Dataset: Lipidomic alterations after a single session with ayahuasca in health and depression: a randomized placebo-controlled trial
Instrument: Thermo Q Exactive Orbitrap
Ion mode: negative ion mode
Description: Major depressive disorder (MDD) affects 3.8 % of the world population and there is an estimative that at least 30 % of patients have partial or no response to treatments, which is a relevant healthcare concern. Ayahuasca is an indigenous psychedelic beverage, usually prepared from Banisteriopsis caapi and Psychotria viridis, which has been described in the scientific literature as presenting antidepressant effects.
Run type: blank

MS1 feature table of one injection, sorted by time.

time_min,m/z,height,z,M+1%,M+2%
12.93,380.1572,1.8e5,-,-,-
12.93,275.1138,1.8e5,-,-,-
12.93,323.0903,1.7e5,-,-,-
12.93,503.2861,1.7e5,-,-,-
12.93,282.2521,1.5e5,-,-,-
12.93,281.1157,1.4e5,-,-,-
12.95,295.0954,3.5e5,-,-,-
12.95,100.9336,3.1e5,-,-,-
12.95,279.1005,3.1e5,-,-,-
12.95,187.0612,2.8e5,-,-,-
12.95,214.1531,2.0e5,-,-,-
12.95,395.1475,1.9e5,-,-,-
12.95,421.1636,1.9e5,-,-,-
12.95,126.0924,1.4e5,-,-,-
12.96,450.1984,2.3e5,-,-,-
12.96,319.1398,1.9e5,-,-,-
12.96,153.0226,1.6e5,-,-,-
12.96,291.1449,1.5e5,-,-,-
12.97,383.1435,3.3e5,-,-,-
12.97,247.1186,2.1e5,-,-,-
12.97,508.2398,2.1e5,-,-,-
12.98,447.2235,1.9e5,-,-,-
12.98,200.9047,1.8e5,-,-,-
12.98,420.1872,1.6e5,-,-,-
12.99,451.2106,3.5e5,-,-,-
12.99,146.8667,2.8e5,-,-,-
12.99,287.9942,2.0e5,-,-,-
12.99,391.1530,2.0e5,-,-,-
13.01,173.8856,3.4e5,-,-,-
13.01,349.1421,2.9e5,-,-,-
13.01,155.9111,2.2e5,-,-,-
13.01,253.1442,1.9e5,-,-,-
13.01,407.1479,1.6e5,-,-,-
13.01,297.1109,1.5e5,-,-,-
13.02,323.1266,2.4e5,-,-,-
13.02,141.0226,2.0e5,-,-,-
13.02,381.1321,1.6e5,-,-,-
13.02,167.0713,1.4e5,-,-,-
13.02,334.9178,1.2e5,-,-,-
13.03,144.8696,2.3e5,-,-,-
13.03,509.3542,2.0e5,-,-,-
13.03,286.9690,1.8e5,-,-,-
13.03,253.1073,1.8e5,-,-,-
13.04,335.1267,3.0e5,-,-,-
13.04,279.9181,2.9e5,-,-,-
13.04,217.0138,2.5e5,-,-,-
13.04,453.2261,2.1e5,-,-,-
13.04,311.2592,1.7e5,-,-,-
13.04,126.9050,1.5e5,-,-,-
13.04,377.1374,1.5e5,-,-,-
13.05,429.2128,2.5e5,-,-,-
13.05,261.1344,2.4e5,-,-,-
13.05,182.9500,1.9e5,-,-,-
13.05,469.2214,1.5e5,-,-,-
13.07,259.0822,3.7e5,-,-,-
13.07,197.9302,3.6e5,-,-,-
13.07,204.9937,3.6e5,-,-,-
13.07,255.0877,3.2e5,-,-,-
13.07,494.2243,2.0e5,-,-,-
13.07,405.2130,1.9e5,-,-,-
13.08,593.2770,3.2e5,-,-,-
13.08,541.3231,3.1e5,-,-,-
13.08,531.2825,3.1e5,-,-,-
13.08,619.2998,2.3e5,-,-,-
13.08,367.2617,1.9e5,-,-,-
13.08,487.2546,1.5e5,-,-,-
13.08,498.1704,1.5e5,-,-,-
13.09,173.0042,3.7e5,-,-,-
13.09,775.6122,3.7e5,-,-,-
13.09,359.9393,3.6e5,-,-,-
13.09,396.1463,3.5e5,-,-,-
13.09,491.2446,2.3e5,-,-,-
13.09,311.2227,2.0e5,-,-,-
13.09,536.2714,1.9e5,-,-,-
13.09,355.2856,1.7e5,-,-,-
13.09,670.5738,1.7e5,-,-,-
13.09,309.2052,1.6e5,-,-,-
13.09,341.2229,1.5e5,-,-,-
13.09,385.2234,1.4e5,-,-,-
13.10,130.9921,3.3e5,-,-,-
13.10,517.3010,1.9e5,-,-,-
13.10,373.1502,1.7e5,-,-,-
13.10,507.4782,1.4e5,-,-,-
13.11,380.0327,3.9e5,-,-,-
13.11,457.2448,2.1e5,-,-,-
13.11,425.0535,1.8e5,-,-,-
13.11,361.0423,1.7e5,-,-,-
13.13,618.2985,3.1e5,-,-,-
13.13,489.2480,2.7e5,-,-,-
13.13,131.0713,2.1e5,-,-,-
13.13,199.0611,2.1e5,-,-,-
13.13,355.2124,1.4e5,-,-,-
13.14,323.0211,2.6e5,-,-,-
13.14,423.2603,2.3e5,-,-,-
13.14,475.2546,2.2e5,-,-,-
13.14,323.2209,1.7e5,-,-,-
13.14,401.2543,1.5e5,-,-,-
13.14,269.1031,1.5e5,-,-,-
13.14,489.1910,1.5e5,-,-,-
13.15,338.9372,3.2e5,-,-,-
